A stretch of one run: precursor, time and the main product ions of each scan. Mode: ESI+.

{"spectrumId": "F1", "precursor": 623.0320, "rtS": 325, "mz_array": [125.993,289.943,331.951,333.949,351.959,393.970,395.965,413.975,415.973,455.986,457.984,475.993,477.987,478.987,540.006,541.008,558.015,623.032], "intensity_array": [4,6,11,4,9,23,5,15,13,21,6,22,39,5,100,12,35,92]}

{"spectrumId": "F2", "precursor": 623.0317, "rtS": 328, "mz_array": [289.942,290.928,331.954,351.958,353.955,373.964,393.969,413.975,415.972,455.987,457.983,475.992,477.989,478.987,540.006,541.009,558.015,623.032], "intensity_array": [5,4,9,8,4,4,19,11,12,17,5,18,32,4,85,9,27,100]}

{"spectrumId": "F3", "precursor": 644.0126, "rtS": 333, "mz_array": [318.299,331.186,332.194,333.203,335.220], "intensity_array": [10,100,13,22,24]}

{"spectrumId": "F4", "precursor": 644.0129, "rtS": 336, "mz_array": [99.048,109.104,131.085,171.114,179.108,187.158,205.126,229.125,253.199,287.210,293.115,305.136,315.190,331.186,332.191,333.203,335.218,644.013], "intensity_array": [9,9,10,9,9,11,9,9,9,10,10,9,12,100,24,32,60,22]}

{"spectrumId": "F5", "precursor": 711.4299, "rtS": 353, "mz_array": [165.090,166.095,189.095,191.105,194.130,195.100,208.104,221.117,222.124,233.116,249.116,250.119,251.124,252.127,279.118,365.231,367.209,368.207], "intensity_array": [6,8,6,13,7,23,7,47,11,25,11,11,48,14,19,6,100,24]}

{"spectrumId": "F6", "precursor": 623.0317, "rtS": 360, "mz_array": [287.946,289.943,331.953,351.959,353.955,393.970,395.966,413.976,415.971,455.988,457.984,475.992,477.989,478.987,540.006,541.009,558.016,623.032], "intensity_array": [4,6,11,7,5,18,4,14,13,21,6,20,36,4,94,11,29,100]}

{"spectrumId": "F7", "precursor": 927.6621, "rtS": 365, "mz_array": [129.068,257.153,317.178,335.188,336.189,337.184,337.271,341.199,353.197,354.201,355.208,371.212,595.406,596.411,613.419,631.421,922.989,924.007], "intensity_array": [6,6,6,60,19,5,6,6,100,22,5,11,26,6,7,6,4,6]}

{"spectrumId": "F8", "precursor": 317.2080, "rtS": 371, "mz_array": [97.113,123.119,145.102,146.994,159.124,161.145,173.137,174.043,187.145,188.111,189.164,198.142,202.105,205.070,215.067,242.184,244.142,317.207], "intensity_array": [5,6,11,4,5,5,4,4,4,6,5,4,6,4,4,4,4,100]}

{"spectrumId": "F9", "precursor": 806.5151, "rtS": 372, "mz_array": [143.089,184.071,205.131,207.102,208.096,317.208,333.184,349.150,351.175,494.321,495.274,495.304,497.272,497.310,498.287,513.306,515.292,806.516], "intensity_array": [2,2,2,3,2,10,2,2,2,2,4,5,2,2,2,2,2,100]}

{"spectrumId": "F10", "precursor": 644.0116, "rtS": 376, "mz_array": [191.104,195.101,207.098,207.171,229.077,247.084,317.205,318.216,335.219,347.253,349.151,349.234,350.149,350.239,351.186,352.189,367.154,369.191], "intensity_array": [6,5,10,5,8,10,22,7,7,5,12,100,5,19,22,7,26,21]}

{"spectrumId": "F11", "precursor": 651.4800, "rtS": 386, "mz_array": [166.097,177.126,178.130,195.100,195.136,207.098,221.114,235.130,319.224,337.234,338.237], "intensity_array": [6,60,7,7,10,6,5,4,10,100,18]}

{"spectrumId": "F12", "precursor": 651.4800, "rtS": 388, "mz_array": [166.098,177.126,178.129,195.101,195.137,207.100,221.117,319.225,337.234,338.239], "intensity_array": [9,59,7,12,11,16,5,12,100,17]}

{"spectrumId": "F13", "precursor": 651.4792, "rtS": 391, "mz_array": [207.100,208.102,337.234,338.238], "intensity_array": [100,10,29,5]}

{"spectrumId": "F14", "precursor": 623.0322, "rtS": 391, "mz_array": [289.944,291.938,331.954,351.959,353.953,373.965,393.969,413.975,415.971,455.987,457.981,475.992,477.989,478.985,540.006,541.008,558.016,623.032], "intensity_array": [6,5,10,9,5,5,20,15,13,20,6,21,35,5,96,12,31,100]}

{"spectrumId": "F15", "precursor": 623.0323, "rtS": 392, "mz_array": [289.943,291.940,329.958,331.953,351.959,373.965,393.969,413.977,415.973,455.986,457.981,475.992,477.989,478.985,540.006,541.008,558.016,623.033], "intensity_array": [8,5,6,13,11,5,26,16,16,22,7,24,43,6,100,12,37,94]}

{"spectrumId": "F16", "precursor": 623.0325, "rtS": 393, "mz_array": [269.936,289.944,290.927,331.954,333.951,351.959,373.965,393.970,413.977,415.972,455.987,457.982,475.993,477.989,540.005,541.006,558.016,623.033], "intensity_array": [5,6,5,11,5,10,4,21,16,13,21,8,24,37,100,11,36,93]}

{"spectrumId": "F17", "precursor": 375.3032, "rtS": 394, "mz_array": [157.103,183.117,193.106,195.119,196.123,197.132,207.119,208.125,209.135,210.137,211.150,223.147,235.148,236.150,249.163,250.172,251.177,375.302], "intensity_array": [31,13,31,29,14,18,16,22,54,12,22,56,62,33,100,95,68,41]}

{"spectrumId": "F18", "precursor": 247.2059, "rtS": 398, "mz_array": [107.052,108.054,121.068,122.061,124.090,135.082,136.085,148.087,163.114,164.113,165.118], "intensity_array": [100,15,9,4,20,35,12,15,20,5,5]}

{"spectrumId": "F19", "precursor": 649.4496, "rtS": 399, "mz_array": [135.117,147.125,149.100,159.119,177.109,178.168,191.104,195.090,203.180,217.156,241.194,271.175,275.212,302.175,329.173,646.473,647.426,649.451], "intensity_array": [7,5,10,6,7,6,6,6,6,6,6,12,6,6,5,6,9,100]}

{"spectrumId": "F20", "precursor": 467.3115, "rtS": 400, "mz_array": [98.989,133.082,139.039,147.118,177.117,207.090,208.970,211.127,223.151,228.180,231.175,267.181,283.068,283.175,295.247,371.201,465.315,467.314], "intensity_array": [5,3,3,4,4,3,5,4,6,4,4,4,5,13,4,3,7,100]}

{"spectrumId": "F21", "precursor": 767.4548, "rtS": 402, "mz_array": [164.012,181.088,184.074,207.098,263.126,273.184,389.226,435.227,445.258,447.232,461.247,462.229,473.251,573.345,588.358,607.339,608.345,621.378], "intensity_array": [12,8,100,10,11,8,13,10,9,22,20,8,9,12,9,20,8,9]}

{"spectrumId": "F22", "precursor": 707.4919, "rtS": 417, "mz_array": [111.090,121.110,123.106,134.091,177.166,183.118,184.074,185.078,187.166,206.126,209.122,220.112,221.109,235.130,269.163,363.291,371.175,707.492], "intensity_array": [3,4,3,3,3,4,49,11,3,3,3,4,4,4,3,3,3,100]}

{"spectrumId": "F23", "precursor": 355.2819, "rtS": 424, "mz_array": [97.069,109.070,109.109,117.078,126.100,137.123,147.088,157.104,175.122,184.072,206.189,222.199,234.221,241.041,335.178,336.362,337.375,355.281], "intensity_array": [3,3,4,7,3,4,3,3,3,25,5,3,5,4,3,7,4,100]}

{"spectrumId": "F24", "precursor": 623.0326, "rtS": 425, "mz_array": [289.941,331.953,351.960,353.954,373.964,393.971,413.977,415.972,455.986,457.983,475.994,477.990,478.989,540.005,541.006,558.016,559.018,623.032], "intensity_array": [6,10,9,5,5,21,17,14,20,8,23,40,5,93,11,33,4,100]}

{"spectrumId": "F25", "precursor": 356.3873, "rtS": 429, "mz_array": [100.117,184.075,206.191,296.330,297.330,338.378,339.382,354.375,354.409,356.389], "intensity_array": [6,7,5,30,10,100,16,8,9,19]}

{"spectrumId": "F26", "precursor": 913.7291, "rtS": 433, "mz_array": [163.149,189.163,191.179,192.183,203.179,204.184,205.195,207.176,217.196,231.212,235.169,249.185,250.187,393.351,411.360,412.364,439.355,440.359], "intensity_array": [16,14,100,16,49,11,16,8,14,7,11,48,8,16,74,22,82,19]}

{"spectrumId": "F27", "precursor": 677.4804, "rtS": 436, "mz_array": [119.087,123.119,131.083,133.107,149.133,171.094,184.075,195.093,212.085,236.169,263.099,267.117,299.061,335.226,357.200,359.297,675.398,677.482], "intensity_array": [6,6,7,4,5,4,8,4,4,4,4,5,4,4,4,4,5,100]}

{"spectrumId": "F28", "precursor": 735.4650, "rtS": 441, "mz_array": [184.074,185.079,223.134,263.124,303.155,335.217,391.247,463.264,487.265,501.280,517.351,557.345,575.350,589.359,613.372,647.376,648.379,733.446], "intensity_array": [100,12,9,12,13,12,11,13,41,11,12,10,20,10,14,27,9,11]}

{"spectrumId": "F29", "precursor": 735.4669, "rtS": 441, "mz_array": [184.074,185.077,207.096,263.127,333.202,335.146,335.220,391.246,423.234,463.270,485.287,487.261,501.283,557.345,575.354,613.375,647.382,648.377], "intensity_array": [100,15,11,12,14,9,16,12,11,10,15,36,13,11,20,12,28,13]}

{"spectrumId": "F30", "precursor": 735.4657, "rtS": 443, "mz_array": [184.075,185.077,335.144,335.218,407.246,423.234,435.240,445.251,447.231,461.255,462.248,487.259,557.345,575.351,589.375,607.345,647.383,648.378], "intensity_array": [100,20,10,13,7,6,8,6,12,11,6,7,10,16,6,13,10,6]}

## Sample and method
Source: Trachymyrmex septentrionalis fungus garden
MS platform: maXis
Sample: extract: dichloromethane:methanol 2:1; time: day 0; material: fungus garden; treatment: PBS control
Title: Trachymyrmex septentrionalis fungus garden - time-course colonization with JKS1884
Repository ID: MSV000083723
